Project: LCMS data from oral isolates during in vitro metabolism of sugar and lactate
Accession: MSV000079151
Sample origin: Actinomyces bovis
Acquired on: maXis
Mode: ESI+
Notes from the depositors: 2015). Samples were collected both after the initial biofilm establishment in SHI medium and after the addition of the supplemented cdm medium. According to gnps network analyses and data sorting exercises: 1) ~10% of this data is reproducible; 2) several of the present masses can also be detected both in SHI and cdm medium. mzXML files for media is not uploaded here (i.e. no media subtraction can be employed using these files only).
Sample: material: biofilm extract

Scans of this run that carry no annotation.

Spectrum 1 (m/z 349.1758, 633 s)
big peaks (40-100%): m/z 349.179
mid-size peaks (10-40%): m/z 145.101 184.069 215.103 232.864 293.944 296.906 307.932 347.224
small peaks (0-10%): m/z 177.084 201.193 266.045 303.093 318.953

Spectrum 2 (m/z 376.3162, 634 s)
big peaks (40-100%): m/z 376.317
mid-size peaks (10-40%): m/z 292.938 347.358
small peaks (0-10%): m/z 107.963 203.913 213.911 238.953 250.938 254.072 257.110 288.963 320.883 326.796 334.919

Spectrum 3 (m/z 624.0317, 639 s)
big peaks (40-100%): m/z 622.029
mid-size peaks (10-40%): m/z 540.005
small peaks (0-10%): m/z 269.936 331.954 351.960 393.968 411.979 413.973 415.969 455.989 457.984 475.990 477.988 558.012

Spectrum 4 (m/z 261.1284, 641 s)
big peaks (40-100%): m/z 261.131
mid-size peaks (10-40%): m/z 106.073 184.923 222.097 257.982 258.273 259.083 259.283
small peaks (0-10%): m/z 138.968 177.126 181.918 220.942 259.249

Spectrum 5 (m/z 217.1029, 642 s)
big peaks (40-100%): m/z 217.106
mid-size peaks (10-40%): m/z 135.112
small peaks (0-10%): m/z 100.991 129.950 135.928 156.092 158.967 177.010 192.999 201.044 215.125 215.153

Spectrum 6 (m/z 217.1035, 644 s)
big peaks (40-100%): m/z 217.104
mid-size peaks (10-40%): m/z 130.889 173.996 199.062
small peaks (0-10%): m/z 114.974 135.958 136.930 137.013 152.953 156.984 176.925 176.975 183.071 204.117

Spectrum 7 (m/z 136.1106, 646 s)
big peaks (40-100%): m/z 136.112
mid-size peaks (10-40%): m/z 106.075 120.083 121.087 122.093 132.080 134.098

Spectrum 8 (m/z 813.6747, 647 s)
big peaks (40-100%): m/z 184.072
mid-size peaks (10-40%): m/z 125.002 185.080 277.137 356.975 398.994 418.887 569.694 571.282 571.933 644.883 795.971 809.492 813.681

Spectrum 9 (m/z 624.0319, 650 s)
big peaks (40-100%): m/z 622.029
mid-size peaks (10-40%): m/z 540.006
small peaks (0-10%): m/z 290.928 331.950 351.954 393.972 413.972 455.986 457.985 475.994 477.987 541.008 558.017 624.029

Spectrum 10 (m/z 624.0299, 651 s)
big peaks (40-100%): m/z 622.029
mid-size peaks (10-40%): m/z 540.005
small peaks (0-10%): m/z 352.950 393.970 394.970 413.982 415.972 455.985 457.983 475.993 477.989 541.001 558.019 624.037

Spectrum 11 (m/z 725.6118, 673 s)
big peaks (40-100%): m/z 374.303
mid-size peaks (10-40%): m/z 139.085 146.984 204.983 238.000 375.306 477.188 572.834 574.235 579.910 581.982 640.927 667.513 722.991

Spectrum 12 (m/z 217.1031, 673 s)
big peaks (40-100%): m/z 217.104
mid-size peaks (10-40%): m/z 64.984 173.110 211.103
small peaks (0-10%): m/z 143.884 173.991 174.990 175.072 184.058 193.002 211.201 212.203 215.112

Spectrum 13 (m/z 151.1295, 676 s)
big peaks (40-100%): m/z 135.104
mid-size peaks (10-40%): m/z 120.080 134.096 136.108 151.131

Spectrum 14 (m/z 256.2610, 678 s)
big peaks (40-100%): m/z 256.262
mid-size peaks (10-40%): m/z 102.092
small peaks (0-10%): m/z 97.067 116.104 161.128 166.916 186.926 188.923 193.101 201.081 206.905 237.061 251.957 254.119

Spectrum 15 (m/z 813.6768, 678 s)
big peaks (40-100%): m/z 184.073 813.679
mid-size peaks (10-40%): m/z 133.102 166.063 185.074 309.832 458.894 490.835 554.890 752.717 768.166 809.623
small peaks (0-10%): m/z 512.548 542.466

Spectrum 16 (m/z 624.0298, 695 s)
big peaks (40-100%): m/z 622.030
mid-size peaks (10-40%): m/z 540.003
small peaks (0-10%): m/z 206.972 227.925 329.965 353.957 393.971 395.972 413.978 475.995 477.993 541.014 558.019 624.024

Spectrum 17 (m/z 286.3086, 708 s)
big peaks (40-100%): m/z 286.309
small peaks (0-10%): m/z 101.003 144.888 147.112 187.171 217.142 218.906 222.902 244.924 247.194 247.889 265.244 266.269 284.295

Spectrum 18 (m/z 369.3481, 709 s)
big peaks (40-100%): m/z 369.349
mid-size peaks (10-40%): m/z 109.102 135.113 147.117 161.133 175.150 243.208 261.256
small peaks (0-10%): m/z 125.129 151.154 203.181 243.093 266.913 307.901

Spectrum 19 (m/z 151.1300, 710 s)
big peaks (40-100%): m/z 134.096 135.104
mid-size peaks (10-40%): m/z 136.107 151.130
small peaks (0-10%): m/z 120.080 148.110

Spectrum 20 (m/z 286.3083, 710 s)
big peaks (40-100%): m/z 286.309
small peaks (0-10%): m/z 135.075 135.110 151.980 153.979 172.122 187.079 205.194 216.928 231.090 234.074 239.104 243.228 284.202

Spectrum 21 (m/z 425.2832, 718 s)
big peaks (40-100%): m/z 425.285
mid-size peaks (10-40%): m/z 136.932 313.205 398.732 423.290
small peaks (0-10%): m/z 123.121 224.933 254.932 271.248 275.926 288.916 300.804 369.208 407.371

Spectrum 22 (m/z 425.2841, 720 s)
big peaks (40-100%): m/z 425.285
small peaks (0-10%): m/z 177.163 183.010 220.203 257.225 315.275 331.222 359.174 366.243 366.963 384.761 385.280 423.207 423.326

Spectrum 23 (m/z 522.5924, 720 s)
big peaks (40-100%): m/z 522.600
mid-size peaks (10-40%): m/z 135.003 270.317
small peaks (0-10%): m/z 179.132 317.764 336.980 338.927 437.871 439.918 441.757 467.263 477.288 502.237 520.409

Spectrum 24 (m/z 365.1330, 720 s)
big peaks (40-100%): m/z 365.133
mid-size peaks (10-40%): m/z 109.099 158.960 179.193 215.179 273.257 291.153 309.198 333.246 362.304 363.287
small peaks (0-10%): m/z 253.954 355.236 363.180

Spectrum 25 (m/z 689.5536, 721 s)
big peaks (40-100%): m/z 184.073
mid-size peaks (10-40%): m/z 185.078 689.560
small peaks (0-10%): m/z 104.104 125.002 158.985 262.924 322.983 466.837 519.270 521.922 639.985 651.983 653.264

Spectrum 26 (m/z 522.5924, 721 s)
big peaks (40-100%): m/z 522.596
mid-size peaks (10-40%): m/z 270.312
small peaks (0-10%): m/z 135.001 300.856 316.956 352.742 387.173 406.836 437.238 439.021 461.349 493.993 519.259 519.370

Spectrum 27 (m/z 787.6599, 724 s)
big peaks (40-100%): m/z 184.072
mid-size peaks (10-40%): m/z 125.001 729.308
small peaks (0-10%): m/z 107.965 190.928 233.916 288.922 314.999 369.354 509.947 592.467 650.860 721.504 721.824

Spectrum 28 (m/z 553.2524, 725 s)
big peaks (40-100%): m/z 553.251
mid-size peaks (10-40%): m/z 134.999 177.909 183.166 184.888 236.967 264.268 296.337 332.947 371.372 418.903 527.150 536.507 550.628

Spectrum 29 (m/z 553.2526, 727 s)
big peaks (40-100%): m/z 553.253
mid-size peaks (10-40%): m/z 419.183
small peaks (0-10%): m/z 129.989 238.965 260.941 327.912 346.957 368.814 421.195 511.345 550.626 551.421 551.500 551.633

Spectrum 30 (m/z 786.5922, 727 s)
big peaks (40-100%): m/z 184.073
mid-size peaks (10-40%): m/z 125.002 185.074 186.072 293.044 381.877 426.333 606.544 677.354 695.725 699.662 782.556 783.566 786.598

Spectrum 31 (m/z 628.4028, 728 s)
big peaks (40-100%): m/z 628.407
mid-size peaks (10-40%): m/z 309.139 414.763 545.758 583.457 586.851
small peaks (0-10%): m/z 158.962 281.004 314.180 341.301 378.885 544.141 581.603 614.323

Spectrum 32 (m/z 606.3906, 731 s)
big peaks (40-100%): m/z 606.393
mid-size peaks (10-40%): m/z 119.082 160.986 271.235 287.318 411.838 457.144 458.890 524.635 563.550 603.452 604.409 604.430 604.517

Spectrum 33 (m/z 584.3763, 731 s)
big peaks (40-100%): m/z 584.380
mid-size peaks (10-40%): m/z 254.145 339.286
small peaks (0-10%): m/z 270.973 331.014 357.878 398.236 401.938 417.849 425.960 453.742 521.308 579.388 581.915

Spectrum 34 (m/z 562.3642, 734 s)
big peaks (40-100%): m/z 562.369
mid-size peaks (10-40%): m/z 135.003 176.920 309.342 424.059 559.410
small peaks (0-10%): m/z 195.100 326.954 406.957 502.018 518.155 524.152 559.466 559.522

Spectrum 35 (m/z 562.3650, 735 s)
big peaks (40-100%): m/z 562.367
mid-size peaks (10-40%): m/z 256.262 392.379 559.432 560.423
small peaks (0-10%): m/z 225.163 257.263 315.004 343.795 391.922 404.788 430.935 458.903 492.937

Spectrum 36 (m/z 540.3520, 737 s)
big peaks (40-100%): m/z 540.355
mid-size peaks (10-40%): m/z 537.324
small peaks (0-10%): m/z 113.127 127.054 200.957 226.955 270.980 273.166 314.929 343.179 518.141 527.401 529.364 529.859

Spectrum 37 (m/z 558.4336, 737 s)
big peaks (40-100%): m/z 256.262 558.432
mid-size peaks (10-40%): m/z 102.084 116.067 203.096 226.874 236.856 257.264 294.972 296.893 491.899 494.755 533.433 554.768

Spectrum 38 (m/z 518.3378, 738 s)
big peaks (40-100%): m/z 518.339
mid-size peaks (10-40%): m/z 333.758 382.998
small peaks (0-10%): m/z 177.113 259.048 270.973 283.267 283.951 321.861 324.906 338.938 435.991 455.210 475.310

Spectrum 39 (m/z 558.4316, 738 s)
big peaks (40-100%): m/z 256.261
mid-size peaks (10-40%): m/z 177.161 219.085 257.261 309.279 406.941 437.197 437.355 470.840 493.149
small peaks (0-10%): m/z 327.829 400.336 421.910 537.527

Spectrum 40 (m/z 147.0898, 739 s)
big peaks (40-100%): m/z 135.103
mid-size peaks (10-40%): m/z 96.078 103.962 104.003 105.955 120.079 121.966 131.961 133.960 134.095
small peaks (0-10%): m/z 122.096 123.965 147.091

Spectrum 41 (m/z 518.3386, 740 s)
big peaks (40-100%): m/z 518.340
small peaks (0-10%): m/z 244.987 260.928 286.219 301.214 352.234 391.335 477.326 478.337 479.386 515.282 516.272 516.338 516.413

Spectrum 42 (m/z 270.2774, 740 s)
big peaks (40-100%): m/z 270.280
mid-size peaks (10-40%): m/z 163.003 205.933
small peaks (0-10%): m/z 119.082 159.121 207.202 228.240 238.111 240.228 254.173 255.209

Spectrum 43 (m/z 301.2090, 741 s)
big peaks (40-100%): m/z 301.210
mid-size peaks (10-40%): m/z 240.233 240.251 245.080 257.247 258.254 258.283 299.277
small peaks (0-10%): m/z 131.108 245.124 261.144 271.134 276.268 299.115

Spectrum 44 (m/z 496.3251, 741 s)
big peaks (40-100%): m/z 494.564 496.328
mid-size peaks (10-40%): m/z 135.006 153.066 450.272 460.849 493.324
small peaks (0-10%): m/z 292.863 362.296 413.050 429.289 457.289 493.294 494.329

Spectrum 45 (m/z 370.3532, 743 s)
big peaks (40-100%): m/z 109.099 132.094 135.114 161.130 215.178 301.208 370.353
mid-size peaks (10-40%): m/z 117.073 121.099 125.129 147.117 159.113 201.171 243.210

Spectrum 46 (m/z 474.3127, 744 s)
big peaks (40-100%): m/z 474.313
mid-size peaks (10-40%): m/z 135.001 156.107 200.952 219.946 221.182 222.186 327.927 336.940 362.308 429.763 433.273 472.351 472.385

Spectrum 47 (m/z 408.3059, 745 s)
big peaks (40-100%): m/z 221.173 250.178
mid-size peaks (10-40%): m/z 108.045 124.998 150.091 184.073 206.153 222.179 236.160 251.180 264.265 265.267 266.170 267.175

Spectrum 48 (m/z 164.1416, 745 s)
big peaks (40-100%): m/z 164.142
mid-size peaks (10-40%): m/z 134.095 135.104
small peaks (0-10%): m/z 105.028 107.072 118.973 120.074 121.091 122.069 136.106 146.096 148.138 149.117 162.107

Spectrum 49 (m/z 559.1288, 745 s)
big peaks (40-100%): m/z 559.133
mid-size peaks (10-40%): m/z 153.056 256.260 260.167 391.938 424.981 434.272 460.418 497.991 530.001
small peaks (0-10%): m/z 173.077 405.926 518.794 557.481

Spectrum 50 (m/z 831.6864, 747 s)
big peaks (40-100%): m/z 184.072
mid-size peaks (10-40%): m/z 134.999 146.977 185.075 186.073 226.952 447.919 498.818 606.319 648.618 652.597 684.490 829.664 831.677

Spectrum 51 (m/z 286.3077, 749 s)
big peaks (40-100%): m/z 284.293 286.311
small peaks (0-10%): m/z 101.083 105.063 123.079 133.100 179.942 203.135 213.024 215.179 219.127 261.243 268.264 269.292

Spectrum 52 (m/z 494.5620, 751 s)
big peaks (40-100%): m/z 494.567
mid-size peaks (10-40%): m/z 135.002 184.075 285.304 337.857 374.947 382.332 450.863 451.349 469.869 472.759 480.524 491.232 492.552

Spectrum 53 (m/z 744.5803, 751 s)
big peaks (40-100%): m/z 184.073
mid-size peaks (10-40%): m/z 124.997 183.109 262.920 285.126 308.296 359.231 557.518 603.553 603.598 616.154 722.033 741.603 744.574

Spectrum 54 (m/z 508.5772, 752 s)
big peaks (40-100%): m/z 508.576
mid-size peaks (10-40%): m/z 107.965 133.024 135.008 239.994 256.301 360.193
small peaks (0-10%): m/z 119.084 216.920 238.922 257.308 284.297 288.916 452.369

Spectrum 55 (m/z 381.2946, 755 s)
big peaks (40-100%): m/z 381.297
mid-size peaks (10-40%): m/z 172.041
small peaks (0-10%): m/z 187.008 216.926 252.884 297.696 310.200 313.208 314.929 339.260 358.161 363.294 370.299 379.335

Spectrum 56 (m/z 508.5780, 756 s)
big peaks (40-100%): m/z 508.582
mid-size peaks (10-40%): m/z 150.983 166.962 202.988 238.956 252.884 287.959 370.893 394.812 414.933 465.234 465.372 466.261 506.521

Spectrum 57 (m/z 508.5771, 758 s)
big peaks (40-100%): m/z 508.577
mid-size peaks (10-40%): m/z 107.967 135.006 173.005 218.918 257.302 398.204 420.273 445.790 449.314 465.140 465.325 474.813 507.075

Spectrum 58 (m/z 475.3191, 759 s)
big peaks (40-100%): m/z 475.326
mid-size peaks (10-40%): m/z 136.925 151.113 200.957 388.844 393.836 417.902 436.340 443.336 460.222 472.241 473.314 473.801
small peaks (0-10%): m/z 163.112

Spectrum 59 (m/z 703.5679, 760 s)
big peaks (40-100%): m/z 184.073
mid-size peaks (10-40%): m/z 563.538 577.516 703.574
small peaks (0-10%): m/z 104.106 150.131 185.076 216.932 298.926 304.975 465.939 562.554 564.534 573.925

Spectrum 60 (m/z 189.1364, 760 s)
big peaks (40-100%): m/z 134.097 189.137
mid-size peaks (10-40%): m/z 108.902 149.117 161.113 174.112
small peaks (0-10%): m/z 118.967 135.103 150.118 159.103 160.099 160.200 167.109

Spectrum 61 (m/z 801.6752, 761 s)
big peaks (40-100%): m/z 184.074
mid-size peaks (10-40%): m/z 98.983 243.931 345.920 378.908 408.834 441.910 666.737 799.670 801.667
small peaks (0-10%): m/z 183.864 306.952 347.143 471.878

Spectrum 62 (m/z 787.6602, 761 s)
big peaks (40-100%): m/z 184.073
mid-size peaks (10-40%): m/z 86.094 135.001 185.077 240.034 274.876 343.209 369.117 375.283 380.960 448.950 603.534 784.582 787.661

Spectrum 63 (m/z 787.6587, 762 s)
big peaks (40-100%): m/z 184.073
mid-size peaks (10-40%): m/z 124.996 365.965 725.534 784.582 785.572 785.651 787.662
small peaks (0-10%): m/z 185.078 264.263 385.237 508.411 697.416 720.932

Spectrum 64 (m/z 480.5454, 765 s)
big peaks (40-100%): m/z 480.549
mid-size peaks (10-40%): m/z 107.008 217.932 218.918 257.299 343.223 478.424
small peaks (0-10%): m/z 200.951 312.366 413.260 415.274 424.224 445.798 477.333

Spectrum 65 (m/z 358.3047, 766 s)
big peaks (40-100%): m/z 358.308
mid-size peaks (10-40%): m/z 153.187 158.965 184.073 221.070 285.277 315.229 327.757 338.355 356.283
small peaks (0-10%): m/z 125.999 231.203 264.279 340.295

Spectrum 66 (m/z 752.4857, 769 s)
big peaks (40-100%): m/z 589.554 611.546 709.518 752.490
mid-size peaks (10-40%): m/z 135.017 164.009 184.075 216.929 220.044 281.147 542.496 685.845 749.468 750.420

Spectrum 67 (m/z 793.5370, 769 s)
big peaks (40-100%): m/z 542.489 725.557
mid-size peaks (10-40%): m/z 146.981 200.955 226.949 315.179 543.487 543.515 544.505 666.487 667.489 726.556 789.663 793.543

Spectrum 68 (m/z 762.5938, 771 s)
big peaks (40-100%): m/z 184.073
mid-size peaks (10-40%): m/z 185.071 760.576 762.592
small peaks (0-10%): m/z 216.939 226.948 326.271 415.976 503.503 691.103 730.469 730.958 731.492 760.496

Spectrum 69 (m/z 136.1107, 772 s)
big peaks (40-100%): m/z 136.111
mid-size peaks (10-40%): m/z 106.067 121.088 134.095
small peaks (0-10%): m/z 92.059 107.061 115.051 116.074 119.069 120.080 120.098 122.072 122.089 123.048

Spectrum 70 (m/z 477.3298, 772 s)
big peaks (40-100%): m/z 270.977 475.320 477.329
mid-size peaks (10-40%): m/z 135.003 256.269 263.180 267.134 295.098 306.325 408.355 435.841 436.298 473.292 475.807

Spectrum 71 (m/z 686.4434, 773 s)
big peaks (40-100%): m/z 686.449
mid-size peaks (10-40%): m/z 684.460
small peaks (0-10%): m/z 134.999 150.120 174.951 193.151 216.079 382.999 459.321 586.504 647.023 657.478 684.173 684.410

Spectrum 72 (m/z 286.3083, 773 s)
big peaks (40-100%): m/z 286.310
mid-size peaks (10-40%): m/z 284.294
small peaks (0-10%): m/z 198.973 208.888 219.094 268.303 271.242

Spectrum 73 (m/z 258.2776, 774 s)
big peaks (40-100%): m/z 256.261 258.279
mid-size peaks (10-40%): m/z 113.096 173.081 217.146

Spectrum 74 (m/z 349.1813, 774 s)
big peaks (40-100%): m/z 184.073 264.266
mid-size peaks (10-40%): m/z 90.980 107.088 124.999 185.081 186.181 208.198 239.199 247.244 266.296 322.154 343.282
small peaks (0-10%): m/z 225.094

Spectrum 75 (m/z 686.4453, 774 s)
big peaks (40-100%): m/z 686.449
mid-size peaks (10-40%): m/z 226.956
small peaks (0-10%): m/z 134.018 150.128 200.948 216.922 218.918 270.980 280.898 358.172 395.326 532.850 547.946 684.447

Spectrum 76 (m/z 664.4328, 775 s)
big peaks (40-100%): m/z 664.436
small peaks (0-10%): m/z 135.117 282.273 359.035 359.221 393.224 488.353 525.913 646.601 661.567 662.382 662.456 662.593 662.745

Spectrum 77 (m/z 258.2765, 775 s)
big peaks (40-100%): m/z 135.052 195.176 215.121 240.274 256.261

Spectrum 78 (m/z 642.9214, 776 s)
big peaks (40-100%): m/z 135.003 283.259 341.347 409.771 506.859 506.895 573.839 575.046 622.614 623.006 632.966 639.644 640.622 641.408

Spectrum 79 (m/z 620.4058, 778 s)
big peaks (40-100%): m/z 540.017
mid-size peaks (10-40%): m/z 135.005 243.177 264.272 289.204 389.285 395.989 413.988 429.287 478.006 558.024 584.073 615.746 617.197

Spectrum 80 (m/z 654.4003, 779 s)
big peaks (40-100%): m/z 620.415 620.914
mid-size peaks (10-40%): m/z 217.108 516.930 619.892 621.424
small peaks (0-10%): m/z 264.264 311.297 401.770 412.909 452.547 611.339 621.921 651.471

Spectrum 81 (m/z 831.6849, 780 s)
big peaks (40-100%): m/z 184.073
mid-size peaks (10-40%): m/z 146.983 226.952 650.571 652.595 831.693
small peaks (0-10%): m/z 166.056 200.949 537.518 625.890 776.591 807.071 828.647 829.709

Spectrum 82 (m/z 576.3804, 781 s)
big peaks (40-100%): m/z 576.384
small peaks (0-10%): m/z 221.144 226.180 228.195 302.197 311.923 336.926 353.924 439.868 474.939 515.458 543.687 566.407 573.615

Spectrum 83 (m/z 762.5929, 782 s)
big peaks (40-100%): m/z 184.073
mid-size peaks (10-40%): m/z 226.949 760.572 760.587
small peaks (0-10%): m/z 168.070 368.364 377.329 404.900 478.350 490.743 618.583 626.792 759.615 762.588

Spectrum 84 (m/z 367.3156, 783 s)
big peaks (40-100%): m/z 367.317
mid-size peaks (10-40%): m/z 329.243 365.137
small peaks (0-10%): m/z 124.119 134.999 158.963 217.105 274.269 309.209 324.365 360.348 365.238

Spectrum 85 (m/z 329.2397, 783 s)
big peaks (40-100%): m/z 329.243
mid-size peaks (10-40%): m/z 260.948 261.141 286.281 286.314 326.357 327.227
small peaks (0-10%): m/z 174.162 235.092 262.132 271.973 289.156 327.070 327.177

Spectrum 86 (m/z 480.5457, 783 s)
big peaks (40-100%): m/z 480.549
mid-size peaks (10-40%): m/z 477.330 478.341
small peaks (0-10%): m/z 173.076 212.247 217.102 257.301 311.309 343.224 417.316 434.272 437.326 440.140 478.232

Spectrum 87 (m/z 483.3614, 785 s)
big peaks (40-100%): m/z 480.551 481.550 483.363
mid-size peaks (10-40%): m/z 132.103 195.095 228.271 366.952 422.242 446.341 480.826 481.332 481.369
small peaks (0-10%): m/z 218.915 441.306

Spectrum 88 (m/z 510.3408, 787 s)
big peaks (40-100%): m/z 508.581 510.343
small peaks (0-10%): m/z 135.004 226.951 232.901 246.003 255.282 268.268 338.964 387.256 467.440 467.801 494.370 501.872

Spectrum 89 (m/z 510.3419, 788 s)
big peaks (40-100%): m/z 510.344
mid-size peaks (10-40%): m/z 508.580
small peaks (0-10%): m/z 135.001 174.146 240.272 247.000 290.169 373.216 445.660 468.322 507.319 507.999 508.323 508.374

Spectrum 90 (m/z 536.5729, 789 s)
big peaks (40-100%): m/z 536.577
mid-size peaks (10-40%): m/z 268.085 282.285 283.274 284.290 532.873 533.847 534.559
small peaks (0-10%): m/z 129.991 265.277 311.287 320.858 490.351 502.434

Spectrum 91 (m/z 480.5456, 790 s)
big peaks (40-100%): m/z 480.549
mid-size peaks (10-40%): m/z 477.326 478.335
small peaks (0-10%): m/z 121.102 184.891 185.891 301.219 349.327 437.334 458.843 461.494 462.333 464.436 478.258
